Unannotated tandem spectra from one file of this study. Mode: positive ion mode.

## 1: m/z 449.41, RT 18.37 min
432.3816	109
431.2804	411
430.1806	194
417.3192	159
416.2498	71
412.9450	125
405.1692	109
404.2602	92
403.1386	132
392.1771	148
391.1850	518
390.1438	341
389.1842	380
388.1806	104
387.1603	91
381.0616	109
375.0503	93
373.1355	87
361.2746	119
349.2349	100
347.3044	80
338.1550	165
337.2158	999
335.1605	89
333.0559	90
317.0689	89
215.1610	91
199.1402	136

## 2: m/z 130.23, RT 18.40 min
125.0558	59
113.0887	55
112.1431	354
111.0365	369
98.0838	34
88.0930	44
86.0848	28
84.0276	961
83.0570	109
74.0089	999
69.0385	45

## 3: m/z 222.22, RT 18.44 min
205.1633	167
204.0752	247
203.0591	142
193.1644	61
191.1248	48
189.0011	74
179.0880	65
177.0952	198
175.9562	20
175.0879	38
164.9971	161
163.9578	97
162.8919	999
161.1098	107
155.0581	23
153.0618	353
151.1532	26
147.1547	23
140.0165	68
138.9527	259
136.9646	152
124.9928	53
122.9313	187
105.0053	24
96.9976	82
86.0628	32
81.0060	46
69.0915	62

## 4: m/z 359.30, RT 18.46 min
342.1657	152
341.1396	999
340.1682	228
327.1241	462
326.0998	94
323.1011	228
321.2756	93
315.1947	263
314.2114	110
313.1746	632
301.0762	499
300.0618	130
299.0461	350
291.0627	215
285.0422	129
276.9862	430
271.1790	407
270.1338	112
261.1316	118
245.9328	136
243.1736	102
230.1357	119
221.1365	141
213.0466	132
197.0339	110
193.9864	91
191.1101	95
112.9516	148

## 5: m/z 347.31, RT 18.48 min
330.1889	173
329.1428	878
328.1778	240
315.1090	247
314.1952	134
311.2402	114
303.1988	370
302.0929	113
301.1671	204
290.1031	93
289.0720	999
287.9565	151
286.9783	501
279.0579	230
273.0754	151
272.1351	127
265.0297	188
261.9827	86
259.1463	207
254.2868	173
249.1102	175
246.0368	137
235.0977	122
233.0319	93
219.0602	140
207.1283	194
200.0869	88
167.0941	108

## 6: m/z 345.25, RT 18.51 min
328.1767	199
327.0732	999
326.0410	536
313.2245	632
312.1777	211
309.0957	285
301.1311	367
300.1812	238
299.0352	286
298.1255	237
287.0540	500
286.0998	351
285.0462	639
284.1241	174
283.0138	367
277.0213	280
275.9751	379
271.0835	654
263.0205	355
262.0602	194
255.0826	230
245.9859	231
214.0927	170
213.0578	406
208.0294	170
201.9548	173
196.9554	760
181.0108	268

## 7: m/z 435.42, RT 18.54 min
418.3789	127
417.2496	785
416.2798	298
404.2974	111
403.2130	403
402.1877	108
399.2107	134
391.2467	196
390.2815	126
389.3060	169
388.2489	105
378.1692	136
377.2069	999
376.2848	489
375.2487	675
374.2399	206
373.2177	121
367.0366	109
366.1355	94
361.1421	217
353.1749	102
347.1598	279
335.2122	155
333.1541	130
321.1391	337
319.2311	105
293.1469	105
279.2254	120

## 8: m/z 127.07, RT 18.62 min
110.0989	52
108.9830	999
108.0686	212
99.1163	87
95.1159	307
85.0685	128
82.0865	64
69.0533	101

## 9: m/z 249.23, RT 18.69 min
232.0941	76
231.0021	468
230.0924	196
221.0696	54
217.1373	138
216.2302	278
212.9573	103
206.1454	88
205.1095	98
204.1973	88
203.0406	225
192.1156	57
190.9807	999
189.0845	79
188.0866	81
187.2025	51
180.9199	829
180.1969	48
166.9814	192
165.9618	66
164.9999	48
160.9911	161
135.9634	63
125.1183	51
112.8634	577
111.0091	62
107.9750	60
98.9237	221

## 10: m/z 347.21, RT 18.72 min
330.2432	121
329.1601	841
328.2212	211
315.2274	284
314.2801	108
304.1815	116
303.1039	456
301.1757	184
300.2993	141
289.1301	999
288.1230	276
287.0105	364
285.1415	103
278.8964	201
275.2415	136
273.0905	94
272.0986	108
265.0579	89
263.1139	120
261.0513	91
259.1476	149
254.3207	194
247.0891	92
246.1009	133
235.0224	87
219.1950	120
211.2125	101
208.9992	136

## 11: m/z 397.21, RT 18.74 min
380.2275	174
379.1802	945
378.2289	352
365.2054	575
364.2527	154
361.1748	339
359.9168	195
353.2087	190
352.1147	193
351.1703	391
340.1368	152
339.0897	809
338.0649	381
336.9713	658
329.2634	999
325.1503	168
323.1687	185
315.2023	212
311.0913	122
309.1657	400
308.1665	154
283.1827	213
281.1151	136
269.2046	116
267.1702	119
239.0800	113
225.1928	133
207.0334	116

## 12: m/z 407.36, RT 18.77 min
390.1048	154
389.1555	843
388.1700	366
375.2841	290
374.2249	146
371.1042	156
365.2106	210
363.1968	200
362.1302	162
361.1585	213
360.2370	97
349.1876	999
348.2312	352
347.1473	535
346.2321	151
345.2580	115
339.0212	101
333.2565	122
325.2080	84
321.1447	86
319.1482	311
307.1142	87
305.1163	138
295.1721	106
294.1222	566
293.1103	449
257.0457	125
251.2154	105

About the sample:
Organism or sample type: Mus musculus
MS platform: LTQ FT
Sample: method: nanoDESI, m/z 100-500; material: motor pool tissue section
Dataset: mouse embryo tissue section nanoDESI data dependent collection
